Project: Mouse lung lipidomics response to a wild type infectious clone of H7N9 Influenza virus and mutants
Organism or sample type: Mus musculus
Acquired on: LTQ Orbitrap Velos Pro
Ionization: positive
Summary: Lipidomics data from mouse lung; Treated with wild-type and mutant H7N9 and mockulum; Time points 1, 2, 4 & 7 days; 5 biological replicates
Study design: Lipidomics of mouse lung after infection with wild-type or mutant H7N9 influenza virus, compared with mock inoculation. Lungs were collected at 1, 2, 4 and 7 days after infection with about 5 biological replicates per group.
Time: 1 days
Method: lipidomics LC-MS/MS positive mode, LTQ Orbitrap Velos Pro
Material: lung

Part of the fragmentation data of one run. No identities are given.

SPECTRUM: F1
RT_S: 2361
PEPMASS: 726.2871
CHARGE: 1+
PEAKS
[708.613, 38]
[707.755, 14]
[681.509, 30]
[667.706, 21]
[666.526, 26]
[628.618, 32]
[585.577, 100]
[363.326, 15]
[341.368, 15]
[184.058, 96]

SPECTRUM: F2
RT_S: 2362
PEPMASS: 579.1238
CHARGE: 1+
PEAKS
[563.114, 100]
[561.525, 84]
[560.835, 37]
[534.317, 32]
[491.238, 50]
[417.037, 29]
[357.009, 47]
[355.091, 72]
[281.139, 29]
[221.042, 64]

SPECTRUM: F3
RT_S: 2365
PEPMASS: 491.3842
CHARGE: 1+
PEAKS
[473.406, 18]
[447.169, 3]
[446.312, 100]
[445.413, 16]
[433.418, 4]
[431.291, 4]
[428.250, 4]
[417.287, 4]
[404.007, 4]
[403.025, 19]

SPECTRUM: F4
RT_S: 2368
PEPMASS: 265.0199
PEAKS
[247.122, 100]
[229.166, 7]
[223.106, 17]
[220.272, 8]
[219.184, 15]
[209.180, 11]
[205.186, 20]
[179.141, 7]
[167.160, 10]
[137.139, 9]

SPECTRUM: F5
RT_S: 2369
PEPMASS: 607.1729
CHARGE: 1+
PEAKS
[589.474, 11]
[588.592, 6]
[547.255, 3]
[385.118, 86]
[311.048, 75]
[281.039, 7]
[237.013, 100]
[207.035, 5]
[162.995, 73]
[132.976, 10]

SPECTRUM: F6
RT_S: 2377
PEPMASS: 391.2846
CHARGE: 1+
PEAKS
[373.265, 7]
[346.113, 3]
[279.085, 97]
[278.236, 3]
[260.997, 22]
[167.029, 20]
[148.957, 100]
[113.060, 35]

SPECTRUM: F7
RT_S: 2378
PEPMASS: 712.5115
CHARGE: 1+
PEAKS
[694.464, 58]
[654.391, 36]
[576.550, 100]
[571.615, 43]
[450.345, 47]
[394.276, 37]
[393.385, 38]
[361.296, 39]
[302.326, 43]
[154.968, 29]

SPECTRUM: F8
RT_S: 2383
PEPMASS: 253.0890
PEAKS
[236.157, 6]
[235.219, 100]
[217.143, 13]
[211.009, 77]
[207.225, 11]
[197.135, 14]
[195.017, 67]
[193.134, 26]
[169.080, 14]
[123.141, 9]

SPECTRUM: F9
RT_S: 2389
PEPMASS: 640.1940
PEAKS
[622.440, 21]
[595.129, 67]
[594.488, 19]
[577.475, 10]
[373.001, 23]
[371.141, 17]
[355.063, 41]
[298.869, 42]
[297.038, 100]
[281.025, 90]

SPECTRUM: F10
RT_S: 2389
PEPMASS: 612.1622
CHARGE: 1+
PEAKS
[357.068, 100]
[356.071, 36]
[355.069, 59]
[301.059, 24]
[299.062, 22]
[287.006, 30]
[285.009, 25]
[281.051, 19]
[221.084, 40]
[149.045, 28]

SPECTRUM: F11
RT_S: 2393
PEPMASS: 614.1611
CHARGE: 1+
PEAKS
[597.096, 100]
[595.858, 10]
[372.942, 8]
[359.099, 8]
[357.081, 20]
[299.080, 16]
[298.124, 7]
[297.041, 11]
[283.018, 10]
[281.019, 12]

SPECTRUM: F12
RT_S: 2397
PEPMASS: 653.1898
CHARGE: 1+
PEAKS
[636.447, 43]
[635.500, 100]
[595.463, 45]
[590.488, 56]
[577.426, 31]
[572.737, 24]
[571.526, 27]
[468.442, 29]
[447.244, 22]
[369.267, 25]

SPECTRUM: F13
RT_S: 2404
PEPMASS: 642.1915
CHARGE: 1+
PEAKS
[607.296, 29]
[597.172, 61]
[593.141, 100]
[445.178, 49]
[371.142, 50]
[355.087, 43]
[299.097, 32]
[297.069, 31]
[283.057, 28]
[281.012, 41]

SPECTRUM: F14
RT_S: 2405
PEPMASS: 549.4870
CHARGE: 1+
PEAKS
[549.492, 100]
[531.478, 4]
[475.441, 5]
[293.207, 6]
[239.144, 25]
[237.195, 36]
[219.166, 7]
[137.036, 4]
[135.014, 5]
[123.046, 4]

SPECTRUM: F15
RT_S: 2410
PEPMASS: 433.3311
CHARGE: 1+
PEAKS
[320.902, 5]
[307.144, 14]
[293.132, 15]
[289.052, 100]
[275.040, 100]
[148.953, 17]
[141.038, 49]
[127.033, 45]
[99.047, 11]
[85.078, 25]

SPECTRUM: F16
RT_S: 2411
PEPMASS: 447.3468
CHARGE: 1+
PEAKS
[431.019, 11]
[429.296, 3]
[307.778, 5]
[307.128, 100]
[289.030, 68]
[167.075, 7]
[148.948, 9]
[141.005, 63]
[99.086, 10]
[85.116, 24]

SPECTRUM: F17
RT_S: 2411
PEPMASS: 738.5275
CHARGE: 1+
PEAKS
[721.294, 6]
[720.376, 18]
[693.590, 11]
[675.622, 10]
[640.621, 8]
[597.494, 100]
[475.477, 5]
[375.196, 38]
[364.268, 5]
[313.266, 5]

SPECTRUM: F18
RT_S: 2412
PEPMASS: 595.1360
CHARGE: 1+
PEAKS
[577.448, 7]
[576.444, 5]
[570.491, 4]
[490.122, 4]
[356.071, 6]
[311.129, 4]
[185.076, 5]
[184.073, 100]
[104.107, 45]
[95.047, 4]

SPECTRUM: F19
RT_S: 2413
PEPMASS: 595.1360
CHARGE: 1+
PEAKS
[578.152, 18]
[577.421, 85]
[576.449, 100]
[550.427, 16]
[549.521, 25]
[537.335, 10]
[535.509, 9]
[465.324, 11]
[355.043, 16]
[184.018, 15]

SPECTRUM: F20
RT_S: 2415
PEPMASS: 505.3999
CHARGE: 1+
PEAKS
[489.081, 39]
[488.335, 26]
[487.424, 100]
[461.383, 19]
[460.290, 64]
[445.345, 15]
[443.425, 11]
[442.310, 12]
[283.031, 33]
[281.086, 21]

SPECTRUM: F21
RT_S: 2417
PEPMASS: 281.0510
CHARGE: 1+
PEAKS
[264.991, 8]
[264.262, 7]
[263.203, 100]
[245.249, 31]
[239.122, 14]
[221.190, 15]
[181.203, 4]
[123.090, 4]
[117.074, 4]
[105.057, 7]

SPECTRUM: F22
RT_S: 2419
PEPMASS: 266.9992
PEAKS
[267.001, 100]
[249.184, 7]
[209.076, 2]
[169.086, 5]
[163.114, 2]
[127.150, 2]
[123.080, 5]
[109.065, 3]
[98.984, 6]

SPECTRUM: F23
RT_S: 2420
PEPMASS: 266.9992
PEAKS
[250.131, 9]
[249.182, 100]
[239.209, 8]
[231.201, 22]
[225.123, 9]
[221.207, 9]
[211.068, 20]
[209.067, 8]
[207.206, 10]
[169.096, 18]

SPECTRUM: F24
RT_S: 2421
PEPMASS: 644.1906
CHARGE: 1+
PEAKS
[627.517, 16]
[626.444, 26]
[625.548, 18]
[599.241, 27]
[595.032, 100]
[447.163, 16]
[373.063, 30]
[371.181, 19]
[299.165, 20]
[283.028, 16]

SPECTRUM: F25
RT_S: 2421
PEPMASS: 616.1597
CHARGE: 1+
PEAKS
[599.660, 7]
[598.953, 100]
[597.759, 15]
[553.526, 6]
[359.158, 6]
[313.391, 7]
[301.092, 15]
[299.171, 21]
[298.049, 6]
[283.112, 18]

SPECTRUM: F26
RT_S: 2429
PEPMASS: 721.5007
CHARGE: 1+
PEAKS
[721.496, 78]
[704.466, 19]
[703.431, 75]
[661.614, 32]
[623.681, 25]
[622.492, 25]
[578.736, 23]
[549.515, 20]
[536.503, 26]
[184.014, 100]

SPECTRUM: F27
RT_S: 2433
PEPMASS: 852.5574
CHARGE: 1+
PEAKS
[835.513, 14]
[834.639, 100]
[794.580, 45]
[793.776, 30]
[792.637, 17]
[767.366, 31]
[765.568, 38]
[667.533, 77]
[653.543, 21]
[524.411, 14]

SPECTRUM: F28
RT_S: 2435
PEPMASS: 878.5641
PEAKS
[861.751, 17]
[860.714, 92]
[820.590, 25]
[818.544, 36]
[815.838, 20]
[792.468, 27]
[791.479, 93]
[693.611, 65]
[594.416, 16]
[286.947, 100]

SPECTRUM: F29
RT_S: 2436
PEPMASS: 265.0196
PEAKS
[248.180, 11]
[247.253, 100]
[229.209, 17]
[223.177, 14]
[219.197, 11]
[209.241, 9]
[207.116, 8]
[205.109, 20]
[163.205, 8]
[123.088, 13]

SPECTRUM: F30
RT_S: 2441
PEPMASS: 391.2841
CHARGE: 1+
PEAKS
[373.258, 6]
[279.733, 4]
[279.078, 95]
[261.109, 17]
[166.960, 20]
[148.940, 100]
[113.074, 35]

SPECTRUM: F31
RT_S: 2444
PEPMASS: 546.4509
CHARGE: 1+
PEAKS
[537.665, 5]
[529.493, 39]
[528.454, 18]
[501.477, 10]
[488.376, 5]
[486.413, 6]
[483.327, 12]
[465.176, 5]
[447.288, 100]
[361.331, 7]

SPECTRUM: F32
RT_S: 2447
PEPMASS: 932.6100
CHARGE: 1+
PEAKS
[914.625, 55]
[874.525, 23]
[873.527, 22]
[869.725, 23]
[672.660, 100]
[671.622, 32]
[650.543, 23]
[627.626, 87]
[626.678, 26]
[599.754, 25]

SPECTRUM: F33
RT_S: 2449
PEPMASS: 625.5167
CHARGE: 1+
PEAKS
[625.515, 100]
[339.290, 37]
[131.086, 42]
[119.086, 39]
[117.070, 34]
[109.101, 50]
[105.070, 43]
[95.086, 83]
[93.070, 31]
[91.054, 55]

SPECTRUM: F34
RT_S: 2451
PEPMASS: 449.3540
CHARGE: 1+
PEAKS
[431.328, 28]
[313.238, 33]
[309.164, 100]
[308.113, 83]
[291.179, 55]
[290.112, 48]
[289.152, 30]
[142.062, 55]
[141.039, 58]
[85.115, 37]

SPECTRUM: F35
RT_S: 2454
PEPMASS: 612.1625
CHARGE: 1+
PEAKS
[357.067, 13]
[355.070, 100]
[299.062, 96]
[297.081, 10]
[285.009, 16]
[281.051, 82]
[225.043, 20]
[223.064, 58]
[221.082, 5]
[149.046, 5]

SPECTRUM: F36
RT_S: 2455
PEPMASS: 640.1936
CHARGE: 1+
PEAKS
[623.443, 6]
[622.372, 13]
[595.044, 77]
[577.392, 10]
[373.073, 18]
[371.111, 7]
[355.071, 54]
[298.944, 29]
[297.041, 100]
[280.995, 86]

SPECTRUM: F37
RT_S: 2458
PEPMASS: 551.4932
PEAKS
[551.492, 100]
[477.517, 4]
[241.181, 6]
[240.205, 13]
[239.154, 19]
[238.137, 25]
[237.157, 20]
[220.150, 4]
[219.122, 6]
[135.077, 4]

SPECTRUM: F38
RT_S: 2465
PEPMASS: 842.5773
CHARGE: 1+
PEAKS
[824.613, 10]
[797.497, 4]
[657.584, 46]
[656.585, 6]
[655.647, 3]
[626.282, 3]
[625.502, 100]
[624.530, 25]
[623.477, 14]
[549.517, 7]

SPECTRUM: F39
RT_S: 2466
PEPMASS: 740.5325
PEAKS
[722.619, 45]
[697.407, 12]
[695.532, 13]
[682.588, 14]
[681.556, 100]
[677.512, 12]
[599.523, 71]
[523.472, 20]
[402.300, 24]
[351.285, 20]

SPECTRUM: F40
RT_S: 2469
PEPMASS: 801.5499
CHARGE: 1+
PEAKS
[219.174, 38]
[185.077, 10]
[184.073, 100]
[125.000, 3]

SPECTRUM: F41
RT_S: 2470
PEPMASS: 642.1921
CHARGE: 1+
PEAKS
[624.487, 22]
[597.089, 57]
[593.092, 100]
[445.092, 46]
[371.030, 62]
[354.997, 39]
[298.992, 29]
[297.099, 26]
[223.038, 23]
[194.940, 61]

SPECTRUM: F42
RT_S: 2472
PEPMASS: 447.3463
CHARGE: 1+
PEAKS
[307.153, 100]
[289.053, 82]
[167.004, 5]
[149.031, 6]
[141.067, 100]
[99.093, 19]
[85.085, 29]

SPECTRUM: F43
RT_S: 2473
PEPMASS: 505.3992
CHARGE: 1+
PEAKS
[488.374, 80]
[487.491, 92]
[486.714, 29]
[460.459, 100]
[447.185, 39]
[445.421, 65]
[442.389, 39]
[283.096, 37]
[281.115, 59]
[221.046, 25]

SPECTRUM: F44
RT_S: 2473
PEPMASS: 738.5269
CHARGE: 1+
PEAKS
[720.742, 30]
[695.666, 15]
[693.820, 24]
[680.581, 21]
[675.653, 23]
[597.615, 58]
[567.415, 15]
[566.664, 18]
[553.548, 16]
[375.295, 100]

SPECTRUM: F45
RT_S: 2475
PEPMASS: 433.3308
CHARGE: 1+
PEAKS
[320.951, 11]
[307.137, 17]
[293.079, 15]
[289.051, 82]
[275.042, 100]
[148.904, 38]
[140.998, 47]
[127.039, 34]
[99.078, 11]
[85.113, 20]

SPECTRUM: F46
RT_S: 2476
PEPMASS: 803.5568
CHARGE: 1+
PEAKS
[605.552, 4]
[448.336, 4]
[391.927, 4]
[324.771, 4]
[253.791, 4]
[221.181, 5]
[220.177, 34]
[219.174, 32]
[185.077, 13]
[184.073, 100]

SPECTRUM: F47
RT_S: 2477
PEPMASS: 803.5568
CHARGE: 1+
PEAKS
[786.510, 61]
[785.887, 34]
[785.148, 20]
[730.417, 15]
[618.423, 7]
[221.115, 24]
[220.087, 78]
[219.075, 100]
[204.027, 5]
[203.152, 8]

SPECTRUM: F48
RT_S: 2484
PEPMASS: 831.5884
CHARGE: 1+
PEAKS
[813.627, 27]
[772.620, 15]
[771.578, 14]
[745.554, 9]
[646.637, 20]
[355.067, 14]
[221.066, 23]
[220.083, 70]
[219.069, 100]
[203.106, 7]

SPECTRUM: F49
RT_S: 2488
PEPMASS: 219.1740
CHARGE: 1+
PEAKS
[203.203, 100]
[201.240, 84]
[191.222, 29]
[177.978, 23]
[177.228, 29]
[173.189, 28]
[163.211, 26]
[159.028, 70]
[149.138, 43]
[145.175, 49]

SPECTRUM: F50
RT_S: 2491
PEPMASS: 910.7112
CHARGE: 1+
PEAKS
[892.559, 42]
[850.376, 19]
[825.555, 21]
[823.622, 26]
[765.698, 17]
[725.616, 31]
[650.619, 100]
[649.602, 40]
[648.636, 34]
[282.986, 24]

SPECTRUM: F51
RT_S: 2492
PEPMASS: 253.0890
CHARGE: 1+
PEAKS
[236.035, 11]
[235.143, 72]
[217.116, 23]
[210.979, 84]
[207.180, 8]
[196.957, 11]
[195.062, 100]
[193.072, 29]
[169.139, 15]
[151.094, 8]

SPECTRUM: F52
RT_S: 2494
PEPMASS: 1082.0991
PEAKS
[1065.075, 100]
[1064.026, 9]
[1038.023, 3]
[1021.668, 4]
[1007.917, 3]
[905.607, 3]
[794.554, 3]
[661.726, 3]
[601.103, 54]
[573.199, 18]

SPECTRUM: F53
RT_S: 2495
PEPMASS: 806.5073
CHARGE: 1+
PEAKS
[806.508, 100]
[719.460, 1]
[588.341, 20]
[370.174, 32]
[241.156, 8]
[219.174, 7]
[184.073, 39]
[152.007, 9]
[125.000, 1]

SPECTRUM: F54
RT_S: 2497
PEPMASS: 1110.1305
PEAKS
[1092.589, 100]
[1091.847, 37]
[1077.552, 37]
[1074.388, 41]
[989.563, 55]
[987.490, 41]
[946.914, 36]
[905.710, 41]
[829.697, 55]
[674.446, 59]

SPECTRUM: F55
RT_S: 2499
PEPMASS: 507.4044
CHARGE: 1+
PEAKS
[490.412, 21]
[489.403, 97]
[462.338, 100]
[461.489, 20]
[449.311, 9]
[448.384, 25]
[447.309, 16]
[444.326, 17]
[253.107, 9]
[155.148, 18]

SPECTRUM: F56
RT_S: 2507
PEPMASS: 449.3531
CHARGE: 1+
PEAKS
[309.186, 72]
[308.212, 51]
[291.162, 92]
[290.142, 84]
[289.166, 37]
[143.077, 20]
[142.090, 83]
[141.079, 100]
[99.083, 29]
[85.100, 38]

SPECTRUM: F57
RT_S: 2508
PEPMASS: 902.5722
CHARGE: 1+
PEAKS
[884.921, 45]
[817.570, 64]
[815.410, 23]
[717.555, 24]
[603.607, 41]
[470.358, 39]
[469.413, 52]
[456.307, 40]
[455.457, 46]
[286.937, 100]

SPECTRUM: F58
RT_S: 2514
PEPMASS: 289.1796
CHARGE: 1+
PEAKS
[272.179, 30]
[271.148, 100]
[253.091, 14]
[247.152, 15]
[244.172, 16]
[229.045, 17]
[227.272, 24]
[165.106, 12]
[107.102, 22]
[106.054, 40]

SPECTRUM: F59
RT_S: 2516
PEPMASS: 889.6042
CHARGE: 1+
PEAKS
[871.670, 85]
[845.604, 26]
[844.604, 25]
[831.629, 30]
[829.438, 38]
[815.529, 26]
[802.547, 36]
[770.661, 25]
[704.702, 100]
[690.192, 24]

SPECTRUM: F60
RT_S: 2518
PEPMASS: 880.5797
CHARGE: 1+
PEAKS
[796.481, 6]
[793.472, 100]
[778.025, 6]
[575.504, 53]
[509.200, 14]
[343.368, 6]
[286.991, 43]
[275.080, 6]
[258.779, 6]
[184.073, 43]
